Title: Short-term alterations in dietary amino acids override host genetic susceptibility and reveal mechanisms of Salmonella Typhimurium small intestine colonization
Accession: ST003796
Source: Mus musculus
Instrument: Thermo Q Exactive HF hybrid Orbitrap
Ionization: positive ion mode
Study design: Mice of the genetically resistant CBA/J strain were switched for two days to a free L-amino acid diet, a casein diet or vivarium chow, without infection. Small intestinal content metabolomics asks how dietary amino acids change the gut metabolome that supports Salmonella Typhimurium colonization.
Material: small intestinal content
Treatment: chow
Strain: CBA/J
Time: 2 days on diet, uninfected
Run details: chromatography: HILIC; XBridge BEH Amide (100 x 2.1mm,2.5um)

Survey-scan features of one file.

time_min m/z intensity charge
8.43 428.721 4.6e5 -
8.43 152.124 3.7e6 -
8.43 259.092 1.1e6 1
8.43 529.262 9.3e5 -
8.43 354.213 8.6e5 1
8.44 340.198 2.6e6 1
8.44 428.220 1.0e6 1
8.44 203.150 2.1e6 1
8.44 461.235 1.8e6 -
8.44 543.241 1.2e6 1
8.44 128.623 6.0e5 -
8.44 707.221 5.6e5 1
8.45 416.236 6.3e5 -
8.45 325.113 1.8e6 1
8.45 448.174 5.7e5 -
8.45 420.179 4.7e5 -
8.46 151.154 7.6e5 2
8.46 152.099 7.4e5 2
8.46 128.623 6.4e5 -
8.46 72.081 5.6e5 -
8.46 602.819 5.5e5 -
8.46 365.239 2.2e6 1
8.46 403.193 9.5e5 -
8.46 75.559 4.9e5 -
8.47 200.188 7.0e5 -
8.47 303.241 7.7e5 -
8.47 244.178 6.7e5 -
8.47 244.174 6.4e5 -
8.48 362.155 8.1e5 1
8.48 797.347 5.9e5 2
8.48 230.114 5.8e5 -
8.48 342.139 5.4e5 -
8.48 324.130 5.2e5 -
8.48 687.440 5.1e5 -
8.48 72.081 4.7e5 -
8.48 487.324 1.9e6 -
8.48 317.145 1.6e6 1
8.48 958.447 1.4e6 1
8.48 721.237 8.1e5 1
8.48 152.626 7.2e5 -
8.49 151.617 9.4e5 -
8.49 558.360 4.6e5 -
8.49 493.779 1.9e6 1
8.49 632.288 5.3e5 -
8.49 109.028 5.0e5 -
8.50 180.087 2.5e6 -
8.50 195.086 2.0e6 -
8.50 357.139 1.7e6 1
8.50 187.071 1.7e6 1
8.50 476.161 1.3e6 1
8.50 186.087 1.2e6 1
8.50 986.551 1.2e6 1
8.50 428.287 1.3e6 -
8.50 533.220 8.7e5 1
8.50 233.113 4.7e5 -
8.50 405.161 1.1e6 -
8.50 81.034 6.3e5 -
8.51 600.371 1.7e6 1
8.51 331.234 1.4e6 -
8.51 817.347 1.3e6 1
8.51 735.252 1.2e6 1
8.51 707.357 1.0e6 1
8.51 373.172 9.6e5 -
8.51 536.218 9.5e5 1
8.51 494.281 8.8e5 -
8.51 743.404 5.3e5 1
8.51 658.658 4.9e5 -
8.52 287.135 1.4e6 1
8.52 278.135 8.1e5 -
8.52 306.129 6.2e5 -
8.52 417.271 5.3e5 1
8.52 682.286 4.8e5 2
8.52 379.121 2.2e6 1
8.52 88.040 1.2e6 -
8.52 184.108 1.0e6 -
8.52 294.181 4.9e5 -
8.52 349.135 4.8e5 -
8.53 319.161 7.4e5 -
8.53 252.108 1.4e6 -
8.53 116.034 6.7e5 -
8.53 289.150 6.6e5 -
8.53 998.473 5.0e5 2
8.53 658.992 4.8e5 -
8.54 288.666 1.1e6 2
8.54 545.268 1.0e6 1
8.54 576.325 7.0e5 -
8.54 317.218 2.1e6 -
8.54 234.097 8.2e5 -
8.54 238.038 7.6e5 -
8.54 418.172 5.5e5 -
8.54 329.157 1.3e6 1
8.54 590.278 7.8e5 1
8.54 419.177 4.6e5 -
8.55 393.198 1.1e6 1
8.55 599.856 6.8e5 -
8.55 312.166 4.6e5 -
8.55 414.198 4.8e5 -
8.55 494.812 4.6e5 -
8.56 469.240 2.5e6 1
8.56 145.119 6.2e5 -
8.56 474.292 7.3e5 -
8.57 198.087 6.8e5 -
8.57 494.261 5.0e5 -
8.57 343.172 1.5e6 1
8.58 630.382 2.7e6 1
8.58 384.188 1.7e6 1
8.58 223.144 8.4e5 -
8.58 316.150 7.3e5 1
8.58 591.262 6.9e5 1
8.58 358.183 6.1e5 1
8.58 553.280 8.0e5 -
8.59 145.119 1.2e6 -
8.59 394.692 8.0e5 2
8.59 446.152 6.1e5 1
8.59 475.241 1.2e6 1
8.59 286.163 6.2e5 2
8.60 571.320 2.1e6 1
8.60 163.071 1.4e6 -
8.60 375.224 2.7e6 1
8.61 787.373 1.2e6 -
8.61 361.172 8.1e5 -
8.61 189.135 4.9e5 -
8.61 499.749 1.6e6 2
8.61 418.193 5.9e5 1
8.61 319.150 9.7e5 -
8.61 278.153 5.2e5 -
8.61 362.248 4.6e5 -
8.62 394.190 2.0e6 -
8.62 856.949 1.6e6 2
8.62 357.177 7.6e5 -
8.62 494.811 6.2e5 -
8.63 361.244 2.5e6 -
8.63 544.288 8.5e5 -
8.63 207.098 3.5e6 1
8.63 527.246 6.5e5 1
8.63 750.354 5.8e5 2
8.63 427.706 5.2e5 2
8.64 854.404 2.1e6 1
8.64 346.172 1.6e6 -
8.64 255.134 1.1e6 -
8.65 206.654 1.0e6 -
8.65 272.647 5.0e5 -
8.65 275.191 6.1e5 -
8.65 494.811 4.6e5 -
8.66 216.147 1.8e6 -
8.66 389.239 7.8e5 1
8.67 500.308 4.9e5 -
8.68 334.124 8.1e5 -
8.68 240.098 6.4e5 -
8.68 617.362 2.2e6 1
8.68 665.824 1.5e6 2
8.68 235.092 1.2e6 1
8.68 190.082 1.3e6 1
8.68 309.184 6.3e5 2
8.69 234.108 2.1e6 1
8.69 248.124 1.6e6 1
8.69 343.161 1.2e6 1
8.69 204.098 1.2e6 1
8.69 501.230 1.0e6 1
8.69 403.230 9.8e5 1
8.70 203.139 1.8e6 -
8.70 335.156 4.7e5 -
8.70 388.255 1.6e6 -
8.70 174.160 8.8e5 -
8.70 332.156 5.6e5 1
8.71 239.150 9.1e5 1
8.71 375.235 5.6e5 1
8.71 374.240 3.2e6 1
8.71 372.188 2.7e6 1
8.71 728.341 1.7e6 2
8.71 275.135 1.1e6 1
8.72 301.151 7.4e5 1
8.72 273.156 7.3e5 1
8.72 259.129 2.1e6 1
8.72 559.283 9.1e5 1
8.72 319.140 7.2e5 -
8.72 239.139 4.8e5 -
8.73 474.293 9.1e5 1
8.74 389.166 6.9e5 -
8.74 462.219 6.7e5 -
8.74 547.236 8.5e5 1
8.74 338.182 5.7e5 1
8.75 74.096 3.3e6 -
8.75 369.249 8.3e5 1
8.75 380.154 6.7e5 -
8.75 358.172 3.0e6 1
8.75 352.198 2.1e6 -
8.75 416.261 1.4e6 -
8.75 685.319 1.2e6 2
8.75 185.129 7.9e5 2
8.75 409.208 5.9e5 1
8.75 180.132 5.7e5 -
8.75 555.319 2.5e6 2
8.75 412.219 6.9e5 1
8.76 356.193 9.7e5 1
8.76 557.256 5.4e5 1
8.76 287.135 1.1e6 1
8.76 247.185 5.6e5 -
8.76 358.247 4.6e5 -
8.77 269.113 1.0e6 1
